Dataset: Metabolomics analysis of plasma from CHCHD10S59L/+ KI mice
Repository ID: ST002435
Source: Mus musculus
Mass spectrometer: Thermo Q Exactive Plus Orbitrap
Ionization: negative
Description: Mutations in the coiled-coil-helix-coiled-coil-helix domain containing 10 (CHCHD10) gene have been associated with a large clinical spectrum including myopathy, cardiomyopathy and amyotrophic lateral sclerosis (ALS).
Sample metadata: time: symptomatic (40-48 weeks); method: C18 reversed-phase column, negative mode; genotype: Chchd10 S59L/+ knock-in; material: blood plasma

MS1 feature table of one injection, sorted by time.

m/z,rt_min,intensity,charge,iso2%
339.193,10.40,7.2e4,-,-
186.121,10.41,1.2e5,-,-
315.182,10.41,8.1e4,-,-
279.133,10.41,6.0e4,-,-
166.050,10.41,5.6e4,-,-
295.117,10.42,1.6e5,-,-
259.155,10.42,9.3e4,-,-
202.108,10.42,7.9e4,-,-
112.996,10.42,1.0e5,-,-
116.940,10.42,7.4e4,-,-
224.071,10.42,6.4e4,-,-
751.434,10.42,6.2e4,-,-
268.061,10.43,6.3e4,-,-
257.151,10.43,8.4e4,-,-
407.229,10.43,6.2e4,-,-
489.199,10.44,1.1e5,-,-
281.140,10.44,8.8e4,-,-
329.172,10.44,5.6e4,-,-
225.056,10.44,5.5e4,-,-
310.164,10.44,5.4e4,-,-
213.124,10.44,5.9e4,-,-
313.127,10.45,2.0e5,-,-
281.101,10.45,9.0e4,-,-
453.067,10.45,6.8e4,-,-
87.007,10.46,2.7e5,-,-
317.092,10.46,1.3e5,-,-
332.057,10.46,1.0e5,-,-
287.059,10.46,6.1e4,-,-
141.091,10.46,6.1e4,-,-
385.080,10.46,8.1e4,-,-
357.193,10.47,1.4e5,-,-
303.182,10.47,9.7e4,-,-
391.097,10.47,7.8e4,-,-
208.015,10.47,5.7e4,-,-
115.907,10.48,1.2e5,-,-
321.132,10.48,1.1e5,-,-
795.460,10.48,5.4e4,-,-
271.167,10.49,7.2e4,-,-
239.078,10.50,2.2e5,-,-
232.932,10.50,5.4e4,-,-
300.182,10.51,1.0e5,-,-
355.177,10.51,7.3e4,-,-
285.084,10.51,1.5e5,-,-
289.166,10.52,2.8e5,1,-
146.923,10.52,1.0e5,-,-
181.063,10.52,7.6e4,-,-
357.154,10.52,6.2e4,-,-
345.192,10.52,5.8e4,-,-
189.113,10.52,5.4e4,-,-
145.941,10.52,6.0e4,-,-
329.159,10.53,1.6e5,-,-
242.140,10.53,7.5e4,-,-
397.146,10.53,5.6e4,-,-
301.039,10.53,1.3e5,-,-
266.989,10.54,2.4e5,1,34
142.995,10.54,9.2e4,-,-
330.042,10.54,7.4e4,-,-
325.166,10.54,2.0e5,1,-
432.123,10.54,1.1e5,-,-
243.160,10.54,7.8e4,-,-
200.881,10.54,5.6e4,-,-
360.240,10.55,1.1e5,-,-
250.143,10.55,1.0e5,-,-
358.119,10.55,9.3e4,-,-
239.129,10.55,7.6e4,-,-
273.171,10.56,8.9e4,-,-
286.120,10.56,6.2e4,-,-
403.198,10.56,2.1e5,-,-
421.187,10.56,1.9e5,-,-
328.086,10.56,6.7e4,-,-
425.180,10.56,6.4e4,-,-
235.095,10.57,1.2e5,-,-
325.128,10.57,1.1e5,-,-
197.118,10.57,8.3e4,-,-
169.123,10.57,7.2e4,-,-
253.075,10.57,5.9e4,-,-
426.107,10.57,5.8e4,-,-
291.083,10.57,5.6e4,-,-
271.156,10.58,2.7e5,1,-
146.923,10.58,9.5e4,-,-
112.972,10.58,8.8e4,-,-
320.891,10.58,5.7e4,-,-
115.932,10.59,1.5e5,-,-
112.997,10.59,1.3e5,-,-
258.171,10.59,1.1e5,-,-
373.125,10.59,1.1e5,-,-
293.138,10.59,6.0e4,-,-
295.117,10.59,1.1e5,-,-
299.099,10.59,7.3e4,-,-
215.051,10.59,1.2e5,-,-
369.240,10.59,7.5e4,-,-
525.196,10.59,5.8e4,-,-
503.214,10.60,2.5e5,1,-
92.928,10.60,1.3e5,-,-
331.177,10.60,1.1e5,-,-
268.156,10.60,5.4e4,-,-
259.119,10.60,1.9e5,-,-
191.946,10.61,5.7e4,-,-
317.161,10.61,1.1e5,-,-
257.103,10.61,9.2e4,-,-
